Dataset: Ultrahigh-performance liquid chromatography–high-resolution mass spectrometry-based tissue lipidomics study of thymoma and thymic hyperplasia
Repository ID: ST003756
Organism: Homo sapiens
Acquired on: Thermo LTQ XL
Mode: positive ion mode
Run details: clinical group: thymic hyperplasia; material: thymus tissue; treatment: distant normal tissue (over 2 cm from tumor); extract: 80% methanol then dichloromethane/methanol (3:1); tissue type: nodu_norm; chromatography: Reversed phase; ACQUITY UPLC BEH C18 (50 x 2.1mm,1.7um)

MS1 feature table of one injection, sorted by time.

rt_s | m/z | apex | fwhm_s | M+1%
982 | 912.801 | 2.7e4 | 7 | 62
982 | 829.708 | 2.3e4 | 19 | -
982 | 1181.892 | 1.1e4 | 6 | -
982 | 1176.893 | 9.7e3 | 17 | 106
983 | 384.367 | 7.5e3 | 6 | -
984 | 102.534 | 6.0e4 | 7 | -
984 | 102.645 | 3.1e4 | 6 | -
984 | 976.832 | 2.0e4 | 6 | 72
984 | 943.714 | 1.5e4 | 7 | 66
984 | 927.740 | 1.3e4 | 7 | 67
984 | 1144.887 | 1.1e4 | 7 | 81
984 | 200.101 | 1.1e4 | 4 | -
985 | 823.759 | 2.6e4 | 3 | -
985 | 198.236 | 1.9e4 | 5 | -
985 | 797.746 | 7.7e3 | 6 | -
986 | 1122.892 | 1.2e4 | 8 | 75
986 | 910.785 | 1.1e4 | 23 | -
986 | 384.369 | 9.8e3 | 57 | -
986 | 1170.903 | 9.7e3 | 13 | 106
986 | 799.678 | 8.1e3 | 4 | -
987 | 876.793 | 6.7e4 | 12 | -
987 | 841.669 | 1.3e4 | 9 | -
987 | 846.826 | 1.2e4 | 9 | -
987 | 826.698 | 1.1e4 | 11 | -
987 | 227.164 | 8.4e3 | 15 | -
988 | 851.711 | 5.6e4 | 13 | -
988 | 867.685 | 3.4e4 | 12 | -
988 | 846.843 | 1.5e4 | 7 | -
988 | 1187.052 | 9.6e3 | 9 | -
988 | 275.278 | 8.7e3 | 5 | -
988 | 339.339 | 8.3e3 | 20 | -
989 | 768.707 | 4.8e4 | 15 | 58
989 | 384.356 | 3.0e4 | 15 | 30
989 | 1142.366 | 1.5e4 | 7 | 93
989 | 429.392 | 9.8e3 | 14 | -
990 | 898.849 | 4.7e4 | 9 | 62
990 | 872.860 | 4.1e4 | 13 | -
990 | 384.334 | 3.2e4 | 14 | -
990 | 384.360 | 3.0e4 | 15 | 30
990 | 847.722 | 2.8e4 | 6 | 41
990 | 825.694 | 2.3e4 | 13 | -
990 | 429.419 | 2.1e4 | 5 | -
990 | 121.124 | 1.5e4 | 6 | -
990 | 384.364 | 1.4e4 | 17 | -
990 | 830.715 | 1.0e4 | 10 | -
990 | 360.362 | 9.9e3 | 13 | -
991 | 198.240 | 4.2e4 | 14 | -
991 | 903.809 | 3.5e4 | 13 | -
991 | 384.338 | 3.2e4 | 7 | -
991 | 898.697 | 3.1e4 | 7 | 36
991 | 852.713 | 2.9e4 | 9 | 33
991 | 898.720 | 2.7e4 | 10 | 68
991 | 898.666 | 2.0e4 | 7 | 51
991 | 218.447 | 1.9e4 | 11 | -
991 | 904.763 | 1.8e4 | 8 | -
991 | 847.834 | 1.3e4 | 7 | -
991 | 821.710 | 1.2e4 | 7 | -
991 | 881.759 | 1.1e4 | 11 | -
991 | 380.316 | 1.1e4 | 7 | -
991 | 359.371 | 9.6e3 | 22 | -
991 | 855.740 | 9.1e3 | 12 | -
991 | 1148.906 | 8.5e3 | 6 | -
991 | 1152.893 | 7.5e4 | 9 | 73
991 | 1178.907 | 5.8e4 | 9 | 73
991 | 901.826 | 4.3e4 | 8 | -
991 | 218.196 | 3.2e4 | 11 | 18
991 | 200.105 | 2.8e4 | 14 | -
991 | 224.700 | 2.5e4 | 10 | 24
991 | 338.328 | 2.3e4 | 9 | -
991 | 873.899 | 2.2e4 | 6 | -
991 | 899.870 | 2.0e4 | 10 | 47
991 | 850.764 | 2.0e4 | 7 | -
991 | 868.688 | 1.8e4 | 14 | -
991 | 121.120 | 1.5e4 | 11 | -
991 | 916.795 | 1.4e4 | 14 | 73
991 | 224.950 | 1.3e4 | 10 | -
991 | 710.644 | 1.3e4 | 9 | -
991 | 873.141 | 1.2e4 | 5 | 119
991 | 315.490 | 1.2e4 | 13 | -
991 | 955.851 | 1.0e4 | 13 | -
991 | 241.548 | 9.7e3 | 16 | -
991 | 198.321 | 9.5e3 | 8 | -
991 | 873.157 | 8.9e3 | 5 | 165
991 | 221.412 | 8.8e3 | 8 | -
992 | 926.845 | 1.9e4 | 5 | -
992 | 872.567 | 1.7e4 | 7 | 130
992 | 950.801 | 1.5e4 | 4 | -
992 | 914.791 | 1.4e4 | 10 | -
992 | 873.029 | 1.3e4 | 9 | -
992 | 873.042 | 1.1e4 | 5 | -
992 | 211.692 | 1.1e4 | 11 | -
992 | 338.323 | 1.0e4 | 8 | -
992 | 911.789 | 9.9e3 | 19 | -
992 | 873.628 | 9.9e3 | 11 | -
992 | 894.812 | 9.1e3 | 16 | -
992 | 218.321 | 8.0e3 | 4 | -
993 | 876.780 | 5.4e4 | 8 | 16
993 | 198.237 | 3.8e4 | 3 | -
993 | 872.945 | 2.1e4 | 11 | -
993 | 899.722 | 1.9e4 | 6 | 49
993 | 800.413 | 1.6e4 | 19 | -
993 | 942.812 | 1.6e4 | 10 | -
993 | 873.603 | 1.2e4 | 5 | -
993 | 872.579 | 1.1e4 | 8 | 131
993 | 872.491 | 7.6e3 | 7 | 171
994 | 100.202 | 6.0e4 | 12 | -
994 | 929.824 | 2.6e4 | 13 | -
994 | 200.108 | 2.3e4 | 6 | -
994 | 848.789 | 2.2e4 | 8 | -
994 | 872.671 | 1.9e4 | 12 | -
994 | 872.934 | 1.7e4 | 11 | -
994 | 273.494 | 1.7e4 | 27 | -
994 | 966.180 | 1.5e4 | 13 | -
994 | 1110.889 | 1.4e4 | 10 | -
994 | 940.831 | 1.4e4 | 15 | 57
994 | 618.356 | 1.1e4 | 15 | -
994 | 940.809 | 9.6e3 | 9 | -
994 | 426.320 | 9.5e3 | 4 | -
994 | 857.746 | 8.9e3 | 6 | -
994 | 299.306 | 8.8e3 | 16 | -
994 | 195.123 | 7.4e3 | 6 | -
994 | 787.667 | 7.4e3 | 10 | -
995 | 872.725 | 7.7e4 | 5 | -
995 | 873.862 | 2.4e4 | 13 | -
995 | 338.332 | 2.3e4 | 12 | -
995 | 872.635 | 1.5e4 | 13 | -
995 | 104.115 | 1.1e4 | 15 | -
995 | 1043.839 | 1.1e4 | 12 | 92
995 | 957.867 | 7.8e3 | 4 | -
996 | 102.981 | 5.4e4 | 13 | -
996 | 1154.907 | 4.9e4 | 11 | 72
996 | 429.415 | 2.2e4 | 19 | -
996 | 872.895 | 1.8e4 | 4 | -
996 | 905.745 | 1.7e4 | 13 | -
996 | 943.813 | 9.0e3 | 11 | -
996 | 473.394 | 8.1e3 | 10 | -
997 | 1196.918 | 5.7e4 | 9 | 84
997 | 1136.904 | 4.1e4 | 10 | 68
997 | 856.748 | 1.1e4 | 9 | -
997 | 790.673 | 9.0e3 | 12 | -
998 | 915.820 | 2.9e4 | 10 | 29
998 | 431.351 | 1.5e4 | 28 | -
998 | 384.328 | 7.5e3 | 7 | -
999 | 782.723 | 6.0e4 | 10 | 48
999 | 954.837 | 1.3e4 | 5 | -
999 | 273.254 | 8.0e3 | 12 | -
999 | 978.848 | 1.5e4 | 8 | 82
999 | 384.368 | 1.2e4 | 41 | -
999 | 815.702 | 1.0e4 | 13 | -
999 | 1146.903 | 8.0e3 | 6 | 108
1000 | 102.757 | 4.9e4 | 8 | -
1000 | 1172.917 | 4.3e4 | 8 | 80
1000 | 102.869 | 2.6e4 | 5 | -
1000 | 120.044 | 9.7e3 | 36 | -
1000 | 1199.932 | 7.7e3 | 7 | -
1001 | 914.815 | 4.7e4 | 9 | -
1001 | 1124.905 | 1.6e4 | 11 | 71
1001 | 863.791 | 1.5e4 | 10 | -
1001 | 929.755 | 1.3e4 | 9 | 64
1001 | 977.835 | 1.2e4 | 13 | -
1001 | 429.392 | 9.9e3 | 11 | -
1001 | 945.730 | 9.8e3 | 6 | 89
1001 | 1151.925 | 9.0e3 | 10 | -
1001 | 846.625 | 8.6e3 | 15 | -
1001 | 899.733 | 7.4e3 | 4 | -
1002 | 912.800 | 2.7e4 | 9 | 67
1002 | 708.511 | 1.4e4 | 12 | -
1003 | 599.971 | 7.8e3 | 4 | -
1004 | 1150.920 | 1.2e4 | 10 | -
1005 | 888.791 | 1.7e4 | 4 | -
1006 | 827.711 | 1.6e4 | 13 | -
1006 | 339.334 | 1.0e4 | 15 | -
1007 | 797.743 | 4.8e4 | 13 | -
1007 | 900.866 | 3.9e4 | 9 | 54
1007 | 874.917 | 3.8e4 | 9 | 59
1007 | 874.648 | 3.6e4 | 8 | 49
1007 | 901.749 | 3.6e4 | 10 | -
1007 | 874.667 | 3.3e4 | 9 | -
1007 | 200.104 | 3.2e4 | 14 | -
1007 | 874.687 | 3.1e4 | 10 | 51
1007 | 875.704 | 2.7e4 | 11 | 48
1007 | 900.903 | 2.4e4 | 13 | 51
1007 | 428.336 | 2.3e4 | 15 | -
1007 | 429.420 | 2.2e4 | 13 | -
1007 | 900.652 | 1.9e4 | 8 | 89
1007 | 800.403 | 1.9e4 | 12 | -
1007 | 900.690 | 1.9e4 | 10 | -
1007 | 875.945 | 1.6e4 | 8 | -
1007 | 212.196 | 1.5e4 | 10 | -
1007 | 901.942 | 1.3e4 | 6 | -
1007 | 918.811 | 1.2e4 | 13 | -
1007 | 218.825 | 9.0e3 | 7 | -
1007 | 917.810 | 8.3e3 | 4 | -
1007 | 190.855 | 7.5e3 | 13 | -
1008 | 849.803 | 5.0e4 | 7 | 46
1008 | 901.762 | 3.7e4 | 11 | 87
1008 | 218.700 | 3.7e4 | 11 | 19
1008 | 869.701 | 2.6e4 | 15 | 59
1008 | 901.675 | 1.7e4 | 6 | -
1008 | 966.186 | 1.5e4 | 11 | -
